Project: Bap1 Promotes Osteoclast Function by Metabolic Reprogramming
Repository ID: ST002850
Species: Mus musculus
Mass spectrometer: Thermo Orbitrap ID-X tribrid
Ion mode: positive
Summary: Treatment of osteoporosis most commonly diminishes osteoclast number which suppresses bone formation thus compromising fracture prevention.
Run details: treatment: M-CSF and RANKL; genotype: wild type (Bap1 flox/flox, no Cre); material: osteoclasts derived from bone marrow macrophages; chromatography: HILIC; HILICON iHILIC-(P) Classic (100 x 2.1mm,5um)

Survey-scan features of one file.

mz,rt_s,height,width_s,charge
457.265,109,2.6e4,7,-
272.124,109,2.6e4,17,-
114.055,109,2.5e4,21,-
160.043,109,2.5e4,35,-
379.164,109,2.4e4,16,-
572.269,109,2.2e4,14,-
193.108,109,2.2e4,10,-
394.197,109,2.0e4,15,-
382.244,109,2.0e4,43,-
473.273,109,1.7e4,9,-
446.206,109,1.5e4,10,-
482.235,109,1.5e4,16,-
229.118,109,1.4e4,16,-
198.087,110,1.8e5,17,-
288.155,110,7.9e4,31,-
288.290,110,6.7e4,12,-
279.134,110,4.7e4,26,-
445.249,110,4.4e4,28,-
133.063,110,3.8e4,33,-
106.052,110,3.2e4,26,-
282.120,110,3.0e4,9,-
543.277,110,2.7e4,29,-
700.461,110,2.6e4,10,-
760.370,110,2.2e4,9,-
344.201,110,2.0e4,14,-
412.210,110,1.8e4,16,-
340.162,110,1.7e4,17,-
105.070,110,1.7e4,31,-
169.086,110,1.7e4,33,-
262.140,112,8.9e4,17,-
408.188,112,3.3e4,22,-
432.189,112,3.1e4,22,-
318.185,112,3.1e4,28,-
250.093,112,2.3e4,9,-
155.107,112,1.4e4,35,-
180.077,112,1.3e4,12,-
171.043,114,1.0e5,10,-
401.185,114,7.8e4,14,1
360.213,114,7.1e4,21,1
154.017,114,5.1e4,10,-
422.203,114,3.4e4,17,-
341.171,114,3.3e4,16,-
629.839,114,3.3e4,17,-
263.106,114,2.8e4,33,-
743.350,114,2.6e4,16,-
345.087,114,2.3e4,17,-
729.357,114,2.2e4,12,-
346.197,114,2.1e4,12,-
159.113,114,2.0e4,37,-
122.081,114,2.0e4,40,-
461.261,114,1.9e4,29,-
605.313,114,1.9e4,19,-
160.097,114,1.9e4,16,-
794.569,114,1.9e4,19,-
730.167,114,1.6e4,17,-
121.101,114,1.6e4,38,-
159.076,114,1.5e4,12,-
276.196,114,1.5e4,16,-
375.098,114,1.5e4,31,-
98.073,114,1.4e4,33,-
168.077,114,1.3e4,23,-
367.172,115,8.2e4,14,-
442.230,115,7.1e4,40,-
331.161,115,6.8e4,12,-
260.186,115,6.8e4,14,-
404.214,115,6.1e4,43,-
487.251,115,6.1e4,23,-
681.335,115,5.6e4,12,1
201.087,115,5.2e4,17,-
383.204,115,4.0e4,28,-
290.135,115,3.9e4,19,-
264.101,115,3.4e4,21,-
488.271,115,3.1e4,23,-
200.103,115,3.0e4,12,-
127.039,115,2.8e4,17,-
322.151,115,2.6e4,14,-
354.166,115,2.5e4,10,-
137.082,115,2.4e4,49,-
716.346,115,2.2e4,10,-
114.091,115,2.2e4,14,-
318.166,115,2.2e4,23,-
355.099,115,2.1e4,12,-
582.325,115,2.0e4,26,-
392.185,115,1.8e4,14,-
332.331,115,1.7e4,30,-
206.102,115,1.6e4,21,-
438.198,115,1.5e4,21,-
116.107,115,1.5e4,30,-
417.218,115,1.4e4,28,-
311.185,115,1.2e4,24,-
255.145,117,1.7e5,16,1
141.066,117,1.0e5,16,-
309.127,117,9.0e4,24,-
581.353,117,8.7e4,19,2
602.314,117,7.3e4,21,-
598.320,117,6.1e4,21,1
457.241,117,5.7e4,21,-
218.114,117,5.1e4,12,-
562.308,117,5.1e4,17,-
445.240,117,3.8e4,21,-
